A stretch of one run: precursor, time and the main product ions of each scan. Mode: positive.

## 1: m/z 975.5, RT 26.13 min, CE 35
(421.4 27) (439.2 50) (457.2 55) (597.5 28) (614.8 18) (615.4 100) (616.2 17) (633.1 39) (648.8 20) (829.3 17)

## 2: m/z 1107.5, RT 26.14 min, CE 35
(605.2 8) (719.3 7) (736.2 7) (930.3 9) (932.3 10) (958.3 100) (959.3 19) (976.2 41) (1089.4 25) (1090.5 9)

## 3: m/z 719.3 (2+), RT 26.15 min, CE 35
(270.9 9) (331.1 16) (631.1 7) (637.2 11) (812.9 6) (829.1 27) (974.2 7) (975.1 100) (976.2 10) (1107.2 76)

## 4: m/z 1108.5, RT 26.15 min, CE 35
(587.2 7) (605.1 8) (719.3 8) (932.3 11) (958.3 100) (959.3 53) (976.2 50) (977.2 23) (1089.5 30) (1090.5 15)

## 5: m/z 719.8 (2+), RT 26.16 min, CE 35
(270.8 7) (331.0 17) (588.2 5) (649.0 5) (829.2 18) (961.0 6) (975.1 100) (976.3 15) (1106.9 47) (1107.9 8)

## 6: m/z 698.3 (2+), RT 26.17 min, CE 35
(483.4 13) (506.1 19) (517.3 15) (538.5 14) (677.2 16) (679.3 39) (681.4 36) (813.4 15) (975.1 100) (1106.9 25)

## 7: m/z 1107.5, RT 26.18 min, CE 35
(587.2 8) (605.1 10) (719.3 7) (736.2 7) (932.3 9) (958.3 100) (959.3 19) (976.4 46) (1089.4 25) (1090.5 7)

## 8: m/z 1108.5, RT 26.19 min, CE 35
(588.2 8) (605.1 9) (736.1 9) (932.3 10) (958.3 100) (959.3 54) (976.2 50) (977.2 23) (1089.4 32) (1090.4 14)

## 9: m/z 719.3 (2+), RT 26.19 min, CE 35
(211.0 7) (330.9 21) (570.5 4) (829.1 21) (856.9 6) (975.1 100) (976.2 16) (1107.0 47) (1108.1 6) (1128.9 5)

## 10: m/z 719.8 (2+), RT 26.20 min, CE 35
(270.9 8) (331.0 21) (588.3 11) (701.3 9) (829.3 25) (961.2 10) (975.0 100) (976.2 27) (1107.1 61) (1108.3 12)

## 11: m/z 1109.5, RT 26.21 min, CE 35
(605.1 11) (736.1 12) (932.3 10) (958.3 100) (959.3 55) (960.3 17) (976.2 48) (977.2 26) (1089.4 52) (1090.4 26)

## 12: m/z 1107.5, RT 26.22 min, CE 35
(587.2 7) (605.0 7) (719.2 7) (736.2 6) (930.3 7) (932.3 12) (958.2 100) (959.3 8) (976.2 41) (1089.5 26)

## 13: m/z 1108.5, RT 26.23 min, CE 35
(588.2 8) (719.3 8) (736.1 11) (932.3 10) (958.3 100) (959.3 48) (976.2 52) (977.3 19) (1089.5 34) (1090.4 17)

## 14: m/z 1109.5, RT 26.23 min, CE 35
(587.2 9) (588.2 10) (932.3 12) (958.3 100) (959.3 58) (960.3 15) (976.2 49) (977.2 30) (1089.3 43) (1090.4 20)

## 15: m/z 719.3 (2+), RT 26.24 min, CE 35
(331.1 16) (588.2 10) (592.1 12) (628.2 12) (701.4 10) (829.4 28) (830.1 12) (975.1 100) (976.0 13) (1107.1 57)

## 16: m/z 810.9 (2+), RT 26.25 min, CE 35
(666.1 17) (680.1 58) (681.1 13) (722.7 14) (736.6 100) (737.5 17) (788.1 16) (793.5 11) (1164.6 20) (1165.6 11)

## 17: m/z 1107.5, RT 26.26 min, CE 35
(587.2 8) (719.1 7) (930.4 8) (932.3 10) (958.3 100) (959.4 17) (976.2 47) (977.3 8) (1089.4 21) (1090.5 7)

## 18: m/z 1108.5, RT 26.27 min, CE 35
(587.2 8) (719.2 8) (736.1 9) (932.3 12) (958.3 100) (959.3 46) (976.2 48) (977.2 23) (1089.3 32) (1090.5 14)

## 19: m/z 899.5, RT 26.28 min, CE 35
(405.6 11) (423.4 100) (441.3 28) (555.4 24) (573.2 60) (581.3 71) (599.3 56) (713.6 9) (731.3 35) (748.8 36)

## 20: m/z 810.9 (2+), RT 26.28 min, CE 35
(666.1 15) (680.1 46) (681.0 8) (722.7 15) (736.7 100) (737.6 21) (788.2 15) (1164.6 17) (1165.6 14) (1221.6 10)

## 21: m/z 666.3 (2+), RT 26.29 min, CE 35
(415.0 21) (503.0 58) (565.5 42) (583.0 31) (593.2 74) (847.1 48) (939.0 100) (939.8 21) (1023.2 46) (1085.0 55)

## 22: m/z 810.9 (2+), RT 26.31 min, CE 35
(666.1 16) (680.1 62) (681.0 11) (722.7 16) (736.7 100) (737.5 19) (788.5 12) (1164.6 20) (1165.6 12) (1221.6 13)

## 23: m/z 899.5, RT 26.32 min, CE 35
(405.5 20) (423.4 98) (441.4 35) (555.5 29) (573.3 57) (581.4 100) (599.4 45) (713.4 19) (731.2 68) (748.9 53)

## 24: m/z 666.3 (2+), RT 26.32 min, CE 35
(503.3 57) (585.1 20) (593.0 100) (646.9 20) (829.4 23) (847.1 54) (939.1 90) (940.3 24) (1023.3 24) (1085.0 87)

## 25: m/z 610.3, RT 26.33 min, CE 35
(195.1 16) (236.2 8) (365.2 12) (368.3 10) (397.2 100) (398.3 25) (436.2 11) (448.3 95) (449.3 22) (577.3 27)

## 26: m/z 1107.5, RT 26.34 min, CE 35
(605.2 16) (736.3 9) (930.3 8) (932.3 9) (958.3 100) (959.4 23) (976.3 48) (977.1 14) (1089.4 37) (1090.4 9)

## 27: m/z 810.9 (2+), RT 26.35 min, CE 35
(666.5 15) (680.1 96) (727.8 14) (736.4 100) (737.0 90) (737.7 33) (788.1 23) (1065.5 15) (1164.6 44) (1165.8 14)

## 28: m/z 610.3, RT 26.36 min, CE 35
(195.2 16) (365.3 13) (368.2 13) (397.2 100) (398.3 21) (436.1 15) (448.2 93) (449.2 23) (577.3 26) (578.3 8)

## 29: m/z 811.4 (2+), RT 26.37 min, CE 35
(665.9 12) (679.9 27) (680.6 42) (722.7 18) (736.6 100) (737.6 23) (788.1 18) (1164.5 22) (1165.6 11) (1221.6 9)

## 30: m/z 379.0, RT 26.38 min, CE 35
(310.0 100) (311.1 13) (312.0 27)

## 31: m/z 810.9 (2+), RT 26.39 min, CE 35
(666.6 10) (680.1 62) (722.7 15) (736.6 100) (737.5 26) (788.2 18) (793.3 10) (1065.6 11) (1164.6 23) (1165.6 11)

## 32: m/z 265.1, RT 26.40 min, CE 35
(229.2 1) (238.0 1) (247.1 100)

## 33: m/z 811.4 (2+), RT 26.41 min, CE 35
(666.1 14) (680.1 53) (681.1 12) (736.6 100) (737.6 20) (788.2 14) (793.6 8) (1164.5 16) (1165.6 11) (1221.6 9)

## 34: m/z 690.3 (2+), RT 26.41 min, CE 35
(211.3 16) (241.2 25) (259.2 16) (417.1 21) (440.0 24) (517.4 16) (813.4 36) (959.1 100) (1071.1 32) (1091.1 22)

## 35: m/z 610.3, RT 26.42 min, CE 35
(195.1 18) (365.2 14) (368.2 13) (396.6 11) (397.3 96) (398.3 26) (436.2 11) (448.3 100) (449.3 25) (577.4 27)

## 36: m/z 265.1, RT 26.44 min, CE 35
(229.3 1) (247.1 100)

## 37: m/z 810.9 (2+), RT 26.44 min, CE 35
(666.2 22) (680.1 69) (681.1 12) (722.7 18) (736.6 100) (737.6 20) (788.1 15) (1164.5 20) (1165.6 11) (1221.5 10)

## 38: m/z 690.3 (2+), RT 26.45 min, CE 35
(255.2 33) (403.2 17) (609.4 18) (653.8 22) (813.3 100) (959.1 90) (959.9 16) (1070.8 30) (1072.0 18) (1091.2 17)

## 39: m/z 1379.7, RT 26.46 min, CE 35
(499.4 21) (595.1 26) (615.2 29) (711.1 45) (756.7 27) (894.9 29) (1231.5 21) (1233.1 100) (1288.8 39) (1296.5 33)

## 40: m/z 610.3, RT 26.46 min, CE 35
(195.2 19) (365.3 13) (368.3 11) (396.7 14) (397.3 97) (398.3 23) (436.1 13) (448.3 100) (449.3 30) (577.3 27)

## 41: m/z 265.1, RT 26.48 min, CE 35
(202.1 2) (209.2 1) (237.9 2) (247.1 100)

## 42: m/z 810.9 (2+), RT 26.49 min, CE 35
(665.9 19) (666.7 19) (679.8 59) (680.5 54) (722.6 22) (736.4 100) (737.1 90) (788.1 34) (1164.6 34) (1165.6 18)

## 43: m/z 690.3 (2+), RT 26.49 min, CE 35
(420.8 22) (457.3 26) (617.2 21) (633.1 23) (813.2 63) (814.1 33) (895.2 36) (959.1 100) (1071.1 35) (1091.2 36)

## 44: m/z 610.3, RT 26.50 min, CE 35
(195.2 15) (236.2 10) (365.3 13) (368.4 9) (397.3 100) (398.3 29) (436.2 12) (448.3 96) (449.4 20) (577.3 24)

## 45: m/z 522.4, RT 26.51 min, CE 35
(184.1 100) (185.2 6) (272.2 3) (467.8 3) (484.0 2) (490.9 2) (502.5 2) (503.8 5) (504.4 49) (505.4 11)

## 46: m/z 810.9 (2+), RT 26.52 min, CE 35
(666.2 28) (680.1 85) (722.7 21) (736.5 100) (737.1 79) (788.1 21) (793.2 15) (1065.6 15) (1164.5 24) (1165.6 18)

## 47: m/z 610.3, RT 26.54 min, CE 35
(195.2 20) (236.2 9) (365.3 17) (397.3 100) (398.4 20) (436.1 14) (448.2 91) (449.3 29) (577.4 22) (578.5 10)

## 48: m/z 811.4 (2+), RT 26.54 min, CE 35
(665.8 10) (666.8 11) (680.1 57) (681.0 14) (722.7 15) (736.6 100) (737.6 18) (788.1 15) (1164.6 19) (1165.6 11)

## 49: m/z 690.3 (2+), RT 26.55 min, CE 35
(421.1 24) (544.0 29) (591.3 21) (669.1 42) (672.5 27) (813.2 48) (959.0 100) (960.1 21) (1070.8 54) (1091.4 22)

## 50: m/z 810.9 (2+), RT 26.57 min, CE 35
(666.1 18) (680.1 70) (681.0 11) (722.6 13) (736.6 100) (737.6 19) (788.1 19) (1065.5 11) (1164.6 23) (1165.5 14)

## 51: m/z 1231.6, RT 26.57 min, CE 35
(423.4 81) (567.0 24) (581.3 73) (599.4 33) (725.2 61) (742.7 33) (761.1 31) (779.3 29) (923.1 66) (1085.2 100)

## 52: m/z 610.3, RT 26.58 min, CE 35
(195.1 16) (365.2 14) (368.3 12) (397.2 100) (398.4 24) (436.2 13) (448.3 98) (449.2 22) (577.3 23) (578.3 8)

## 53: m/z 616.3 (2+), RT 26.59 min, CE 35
(284.1 15) (372.0 24) (453.1 39) (454.1 27) (462.1 100) (535.1 31) (543.1 52) (747.1 31) (923.1 44) (924.0 12)

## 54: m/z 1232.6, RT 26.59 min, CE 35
(423.4 80) (567.0 31) (581.4 65) (599.1 31) (725.1 44) (743.0 42) (760.9 45) (923.2 100) (1085.1 97) (1086.1 35)

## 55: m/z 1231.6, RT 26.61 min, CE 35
(405.5 27) (423.5 82) (567.0 29) (581.3 83) (599.2 41) (617.3 33) (725.1 54) (761.0 64) (923.2 86) (1085.2 100)

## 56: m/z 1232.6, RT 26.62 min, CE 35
(423.4 60) (567.0 26) (581.3 67) (599.3 28) (617.2 37) (725.1 56) (760.8 49) (923.2 89) (1085.1 100) (1086.2 32)

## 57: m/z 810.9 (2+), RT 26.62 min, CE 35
(666.1 17) (680.2 66) (722.7 14) (736.6 100) (737.5 14) (788.1 15) (793.2 9) (1164.6 18) (1165.6 11) (1221.6 9)

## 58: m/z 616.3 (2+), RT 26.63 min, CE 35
(275.2 15) (284.2 15) (372.2 23) (453.0 27) (454.0 16) (462.0 100) (535.0 34) (543.0 66) (747.2 21) (923.2 52)

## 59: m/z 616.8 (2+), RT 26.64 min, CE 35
(371.9 16) (381.1 11) (453.1 26) (454.1 13) (462.2 100) (535.2 46) (543.2 73) (747.2 17) (923.1 31) (924.2 16)

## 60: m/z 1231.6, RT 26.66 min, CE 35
(405.4 24) (423.4 56) (567.0 21) (581.5 56) (599.3 17) (725.3 28) (742.8 45) (761.1 31) (923.2 68) (1085.0 100)

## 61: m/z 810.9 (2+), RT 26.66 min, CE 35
(666.1 21) (680.1 66) (681.1 13) (722.7 12) (736.6 100) (737.6 22) (788.0 8) (793.2 9) (1164.6 19) (1165.6 11)

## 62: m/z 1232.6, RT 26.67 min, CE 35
(423.4 61) (581.4 52) (599.1 23) (617.1 22) (725.1 45) (742.9 27) (760.9 43) (923.1 78) (1085.1 100) (1086.1 35)

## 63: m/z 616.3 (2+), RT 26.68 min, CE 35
(284.0 18) (372.1 26) (453.1 25) (462.2 100) (535.1 36) (543.1 64) (584.9 18) (747.2 26) (923.2 37) (924.3 14)

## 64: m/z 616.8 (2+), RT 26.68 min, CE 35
(275.4 21) (372.3 20) (453.2 24) (462.0 100) (462.7 57) (534.9 43) (543.2 76) (747.1 27) (923.1 41) (924.3 22)

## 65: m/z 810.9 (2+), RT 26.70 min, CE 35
(665.9 10) (679.8 33) (680.6 29) (723.1 10) (736.6 100) (737.6 18) (787.9 8) (788.6 9) (1164.6 18) (1165.6 9)

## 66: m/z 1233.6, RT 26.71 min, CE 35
(423.3 68) (567.0 37) (581.4 62) (599.2 43) (616.6 37) (725.1 49) (761.1 42) (923.1 81) (1085.1 100) (1086.2 47)

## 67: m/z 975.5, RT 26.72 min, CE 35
(421.4 23) (439.4 41) (457.3 58) (579.4 9) (597.3 37) (615.3 100) (616.3 10) (632.5 13) (633.2 20) (813.2 20)

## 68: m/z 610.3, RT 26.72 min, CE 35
(195.1 15) (236.2 9) (365.3 12) (368.2 10) (397.2 100) (398.4 21) (436.3 11) (448.2 90) (449.3 26) (577.3 22)

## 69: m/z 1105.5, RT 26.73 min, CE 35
(666.3 43) (667.2 25) (902.3 57) (903.4 18) (930.2 84) (931.2 22) (956.2 58) (974.2 100) (975.2 25) (1045.5 34)

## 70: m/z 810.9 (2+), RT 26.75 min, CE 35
(666.1 16) (679.9 38) (680.6 35) (722.6 18) (736.7 100) (737.6 22) (788.3 18) (1164.6 21) (1165.6 13) (1221.7 8)

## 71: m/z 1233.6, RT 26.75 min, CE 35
(421.4 33) (439.5 38) (615.2 100) (633.2 35) (725.0 67) (742.7 35) (761.1 29) (813.3 30) (923.1 45) (1151.9 36)

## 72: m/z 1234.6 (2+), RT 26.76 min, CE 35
(421.4 49) (439.1 41) (457.2 52) (597.5 42) (615.5 100) (633.0 32) (760.8 60) (813.0 64) (945.0 39) (1086.5 42)

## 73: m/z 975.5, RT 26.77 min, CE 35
(421.3 29) (439.3 42) (440.5 10) (457.4 72) (579.5 11) (597.4 36) (615.2 100) (616.3 9) (632.8 33) (812.9 40)

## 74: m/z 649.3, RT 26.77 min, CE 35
(207.3 24) (227.2 25) (245.2 100) (263.0 38) (424.5 22) (451.4 9) (468.6 13) (613.1 10) (630.8 38) (631.5 16)

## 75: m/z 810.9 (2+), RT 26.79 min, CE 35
(666.2 15) (680.1 51) (681.0 18) (722.6 13) (736.6 100) (737.5 18) (788.1 13) (793.3 9) (1164.6 21) (1165.6 9)

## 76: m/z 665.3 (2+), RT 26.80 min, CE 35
(469.2 19) (502.0 25) (591.9 58) (647.2 20) (739.4 17) (845.1 36) (937.0 100) (938.1 31) (1021.0 68) (1082.9 41)

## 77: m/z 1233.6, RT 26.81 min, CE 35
(421.4 38) (565.4 33) (579.4 44) (615.2 73) (742.9 91) (813.2 30) (923.2 58) (945.4 35) (1085.1 100) (1086.8 29)

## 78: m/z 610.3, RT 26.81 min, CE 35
(195.1 14) (365.2 14) (368.3 11) (397.3 100) (398.3 26) (436.2 11) (448.3 96) (449.3 26) (577.3 21) (578.3 9)

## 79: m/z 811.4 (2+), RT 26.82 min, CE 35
(665.9 16) (666.6 18) (679.9 56) (680.6 53) (722.7 21) (736.4 100) (737.1 86) (787.9 17) (1164.6 30) (1165.6 14)

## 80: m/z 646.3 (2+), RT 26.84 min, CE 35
(211.0 5) (270.8 8) (331.0 11) (613.2 4) (617.1 5) (626.1 8) (799.4 6) (829.2 100) (830.3 4) (961.4 60)

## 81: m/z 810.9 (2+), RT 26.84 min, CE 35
(666.1 29) (679.9 56) (680.6 50) (722.7 23) (736.3 91) (737.1 100) (788.6 14) (1065.6 16) (1164.6 34) (1165.6 19)

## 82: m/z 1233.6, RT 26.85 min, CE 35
(411.6 18) (421.5 50) (439.5 23) (457.5 32) (597.3 45) (615.4 100) (633.1 26) (924.4 20) (945.1 23) (1152.5 25)

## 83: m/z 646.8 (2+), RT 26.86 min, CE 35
(211.2 3) (270.7 8) (331.0 17) (523.9 3) (556.3 3) (666.0 2) (829.2 100) (830.2 14) (961.1 47) (962.1 6)

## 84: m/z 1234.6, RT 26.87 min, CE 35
(421.3 35) (439.4 61) (457.3 72) (458.3 26) (579.4 28) (597.5 70) (615.3 60) (633.0 32) (813.2 100) (944.9 51)

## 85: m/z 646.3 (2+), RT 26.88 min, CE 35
(330.9 15) (405.5 4) (498.7 3) (615.3 6) (626.1 3) (627.1 6) (629.1 6) (666.7 4) (829.1 100) (961.2 59)

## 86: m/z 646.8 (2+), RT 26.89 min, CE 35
(211.2 6) (270.7 5) (330.8 23) (455.4 3) (473.1 3) (829.1 100) (830.1 18) (830.7 3) (961.1 47) (962.3 13)

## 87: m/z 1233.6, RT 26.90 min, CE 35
(421.3 47) (439.3 60) (457.3 68) (597.5 100) (615.2 93) (633.0 36) (813.0 64) (813.6 37) (923.0 43) (1100.9 38)

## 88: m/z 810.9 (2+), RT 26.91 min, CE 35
(666.1 24) (680.1 62) (681.1 16) (722.7 18) (736.6 100) (737.5 23) (788.2 21) (1065.5 10) (1164.6 19) (1165.6 12)

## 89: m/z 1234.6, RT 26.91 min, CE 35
(381.4 12) (421.4 36) (439.4 25) (457.4 14) (597.4 45) (615.4 100) (633.2 31) (765.5 16) (813.5 26) (945.1 33)

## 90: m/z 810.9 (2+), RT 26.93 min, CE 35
(666.6 14) (679.8 28) (680.6 32) (722.5 9) (723.2 10) (736.6 100) (737.6 16) (788.1 12) (1164.5 17) (1165.6 13)

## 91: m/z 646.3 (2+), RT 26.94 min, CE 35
(331.0 7) (623.8 6) (626.5 11) (627.4 16) (628.9 12) (780.7 9) (829.2 100) (830.4 12) (950.6 7) (961.1 57)

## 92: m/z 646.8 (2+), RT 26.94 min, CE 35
(211.1 11) (219.3 5) (270.7 9) (330.6 16) (595.6 8) (829.2 100) (830.1 29) (902.8 6) (961.3 45) (962.1 14)

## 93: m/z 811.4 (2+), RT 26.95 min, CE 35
(666.2 13) (680.1 52) (681.0 14) (722.7 18) (736.7 100) (737.6 19) (788.1 15) (1065.5 8) (1164.6 22) (1165.5 11)

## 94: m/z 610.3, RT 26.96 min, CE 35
(195.1 16) (365.3 11) (368.2 12) (397.2 100) (398.3 27) (436.2 12) (448.3 91) (449.3 21) (577.3 24) (578.4 9)

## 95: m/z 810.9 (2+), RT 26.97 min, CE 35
(665.9 10) (666.7 11) (679.8 39) (680.6 38) (736.6 100) (737.6 20) (788.1 15) (1065.6 10) (1164.6 19) (1165.6 13)

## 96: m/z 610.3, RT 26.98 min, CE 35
(195.2 17) (365.2 13) (368.4 11) (397.3 97) (398.4 24) (436.2 14) (448.2 100) (449.3 26) (577.4 26) (578.3 12)

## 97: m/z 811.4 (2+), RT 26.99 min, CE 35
(666.1 12) (680.1 61) (681.0 12) (722.6 19) (736.6 100) (737.4 19) (788.1 15) (1065.4 9) (1164.6 21) (1165.7 11)

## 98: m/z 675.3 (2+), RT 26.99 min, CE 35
(320.3 67) (346.5 39) (448.1 51) (469.7 46) (502.1 69) (533.5 54) (639.4 51) (656.5 49) (657.3 100) (929.4 43)

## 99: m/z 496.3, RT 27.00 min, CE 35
(184.2 40) (185.2 1) (478.4 100) (479.5 24)

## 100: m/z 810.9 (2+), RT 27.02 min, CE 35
(666.1 19) (680.1 58) (681.1 14) (722.6 15) (736.7 100) (737.6 18) (788.1 15) (793.3 9) (1164.5 21) (1165.6 12)

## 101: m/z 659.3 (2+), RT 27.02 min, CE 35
(399.1 12) (408.2 28) (496.0 35) (496.7 17) (586.0 100) (586.8 14) (815.0 15) (833.2 49) (923.2 15) (1009.2 33)

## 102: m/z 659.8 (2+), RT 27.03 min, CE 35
(399.2 11) (408.1 18) (495.9 20) (496.5 22) (586.0 100) (586.7 28) (833.2 26) (923.1 13) (1009.1 20) (1010.1 13)

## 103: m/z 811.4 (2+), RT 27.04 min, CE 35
(666.6 16) (679.9 53) (680.6 51) (722.5 16) (736.4 93) (737.1 100) (787.9 19) (788.7 18) (1164.6 29) (1165.6 18)

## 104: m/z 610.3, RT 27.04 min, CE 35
(195.0 15) (365.3 14) (368.3 10) (397.2 100) (398.4 21) (436.2 11) (448.3 98) (449.3 25) (577.3 20) (578.5 9)

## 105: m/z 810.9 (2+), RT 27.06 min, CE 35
(666.1 12) (680.1 62) (681.1 10) (722.7 9) (736.6 100) (737.6 17) (788.0 10) (1164.5 19) (1165.5 9) (1221.7 9)

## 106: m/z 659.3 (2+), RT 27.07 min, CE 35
(399.2 11) (408.4 31) (496.1 59) (505.3 17) (577.9 11) (585.7 24) (586.3 100) (833.1 44) (923.1 19) (1009.1 25)

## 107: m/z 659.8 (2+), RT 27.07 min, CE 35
(408.4 19) (496.0 29) (496.6 12) (504.7 12) (586.0 100) (586.7 26) (747.1 13) (833.1 24) (923.3 13) (1009.2 11)

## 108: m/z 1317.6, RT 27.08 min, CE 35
(567.1 21) (581.3 39) (585.1 14) (761.0 32) (815.2 23) (991.0 13) (1009.1 100) (1137.4 13) (1155.0 27) (1171.1 71)

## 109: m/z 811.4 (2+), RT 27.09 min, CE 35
(666.2 27) (680.2 89) (681.1 20) (722.7 29) (736.4 91) (737.1 100) (738.1 18) (788.6 16) (1164.6 32) (1165.6 16)

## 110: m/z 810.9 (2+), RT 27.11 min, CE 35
(666.2 19) (680.1 52) (681.2 14) (722.6 15) (736.6 100) (737.6 23) (788.1 20) (1164.6 15) (1165.5 13) (1221.7 9)

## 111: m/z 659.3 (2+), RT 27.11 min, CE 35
(389.3 15) (408.2 44) (453.0 26) (496.0 27) (505.2 47) (586.1 100) (747.0 27) (833.1 44) (923.2 18) (1009.1 44)

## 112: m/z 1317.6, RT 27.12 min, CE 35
(423.5 38) (747.1 54) (760.4 39) (833.4 43) (947.1 43) (991.4 52) (1008.6 100) (1136.1 43) (1171.3 87) (1244.7 97)

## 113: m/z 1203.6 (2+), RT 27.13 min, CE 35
(423.5 100) (424.4 64) (615.3 64) (633.5 58) (680.6 48) (730.7 84) (1055.2 79) (1102.7 63) (1114.7 77) (1345.4 47)

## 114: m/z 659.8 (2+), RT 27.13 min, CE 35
(248.9 17) (453.3 17) (496.0 14) (496.6 14) (585.9 100) (587.3 14) (641.3 20) (747.4 46) (833.0 21) (923.3 21)

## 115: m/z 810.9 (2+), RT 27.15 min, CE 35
(665.9 10) (679.8 33) (680.6 32) (723.1 9) (736.6 100) (737.6 17) (788.2 20) (1065.6 9) (1164.7 19) (1221.7 9)

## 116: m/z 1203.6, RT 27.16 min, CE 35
(439.2 52) (458.4 35) (596.3 45) (598.5 99) (725.4 94) (732.6 34) (743.0 55) (1009.9 100) (1070.3 39) (1122.3 44)

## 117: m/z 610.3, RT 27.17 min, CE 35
(195.2 19) (365.2 12) (368.1 10) (397.3 100) (398.4 28) (436.4 8) (448.3 90) (449.4 23) (577.4 23) (578.4 10)

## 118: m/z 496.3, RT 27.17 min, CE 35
(184.1 44) (478.4 100) (479.5 25)

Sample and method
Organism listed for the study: Glycine max
Instrument: LTQ-FT (Thermo Fisher Scientific)
Sample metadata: cultivar: Koitozairai; tissue: green seed; organism: Glycine max
Project: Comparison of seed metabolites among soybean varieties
